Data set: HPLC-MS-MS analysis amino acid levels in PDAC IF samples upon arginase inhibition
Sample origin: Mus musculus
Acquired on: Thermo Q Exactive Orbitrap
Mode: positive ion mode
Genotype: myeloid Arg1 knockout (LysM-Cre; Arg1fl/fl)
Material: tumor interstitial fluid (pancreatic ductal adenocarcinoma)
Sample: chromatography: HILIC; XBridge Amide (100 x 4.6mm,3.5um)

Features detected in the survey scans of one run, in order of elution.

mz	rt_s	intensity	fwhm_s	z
330.209	210	7.7e4	10	-
464.430	210	7.1e4	11	-
441.787	210	6.8e4	11	-
381.313	210	6.0e4	7	-
193.159	210	5.9e4	11	-
422.384	210	5.5e4	13	-
297.082	210	4.7e4	9	-
455.253	210	4.6e4	7	-
238.216	210	4.4e4	6	-
461.430	210	3.7e4	9	-
355.368	211	7.8e5	11	1
457.303	211	4.0e5	13	1
424.282	211	3.9e5	10	1
460.293	211	2.4e5	11	1
467.313	211	1.7e5	13	-
389.095	211	1.6e5	13	-
212.201	211	1.1e5	8	-
429.357	211	1.0e5	11	-
466.410	211	9.5e4	8	-
494.206	211	9.4e4	11	-
375.079	211	7.9e4	10	-
211.169	211	7.8e4	8	-
408.249	211	6.9e4	8	-
420.405	211	5.3e4	10	-
237.185	211	3.9e4	10	-
122.081	213	7.0e5	22	1
341.304	213	6.7e5	15	1
392.292	213	5.9e5	10	-
390.278	213	5.6e5	8	1
410.374	213	5.2e5	10	1
409.280	213	4.9e5	11	1
446.383	213	4.7e5	13	1
427.235	213	3.8e5	8	-
439.281	213	3.5e5	6	-
430.209	213	3.3e5	8	-
412.389	213	3.3e5	14	1
392.254	213	3.3e5	11	-
422.311	213	3.2e5	8	-
346.331	213	3.2e5	31	1
334.310	213	3.1e5	11	1
356.352	213	2.9e5	21	-
450.307	213	2.9e5	13	1
98.320	213	2.8e5	10	-
438.378	213	2.8e5	11	-
407.301	213	2.4e5	13	-
443.240	213	2.1e5	8	-
407.138	213	2.0e5	7	-
383.315	213	1.9e5	13	-
408.307	213	1.9e5	10	-
401.325	213	1.7e5	14	-
332.149	213	1.6e5	7	-
351.308	213	1.5e5	15	-
108.577	213	1.4e5	13	-
423.308	213	1.4e5	14	-
103.552	213	1.4e5	11	-
430.222	213	1.4e5	14	-
267.268	213	1.3e5	14	-
478.373	213	1.3e5	13	-
413.195	213	1.1e5	18	-
377.322	213	1.1e5	6	-
487.339	213	1.0e5	8	-
451.339	213	1.0e5	7	-
399.192	213	1.0e5	13	-
452.394	213	1.0e5	6	-
131.082	213	9.7e4	8	-
411.346	213	9.6e4	13	-
473.319	213	9.2e4	16	-
382.209	213	9.1e4	10	-
399.322	213	8.8e4	8	-
435.156	213	7.6e4	11	-
391.164	213	7.4e4	11	-
99.559	213	7.1e4	8	-
453.318	213	7.0e4	6	-
380.352	213	6.6e4	8	-
98.571	213	6.3e4	7	-
368.316	214	3.8e5	14	1
340.084	214	3.0e5	14	-
458.347	214	2.9e5	11	-
326.305	214	2.4e5	13	-
366.300	214	2.3e5	14	1
369.183	214	2.3e5	13	-
328.321	214	1.6e5	10	-
348.289	214	1.5e5	7	-
243.101	214	1.3e5	13	-
457.246	214	1.3e5	11	-
394.352	214	1.3e5	18	-
459.308	214	1.3e5	12	-
291.193	214	1.1e5	10	-
149.060	214	1.1e5	10	-
357.111	214	1.0e5	13	-
421.316	214	1.0e5	11	-
388.342	214	9.5e4	17	-
350.326	214	9.3e4	22	-
364.342	214	7.1e4	14	-
359.105	214	6.6e4	8	-
60.064	214	6.6e4	11	-
236.222	214	6.0e4	5	-
419.223	214	5.8e4	11	-
94.063	214	5.5e4	10	-
393.307	215	5.2e5	8	-
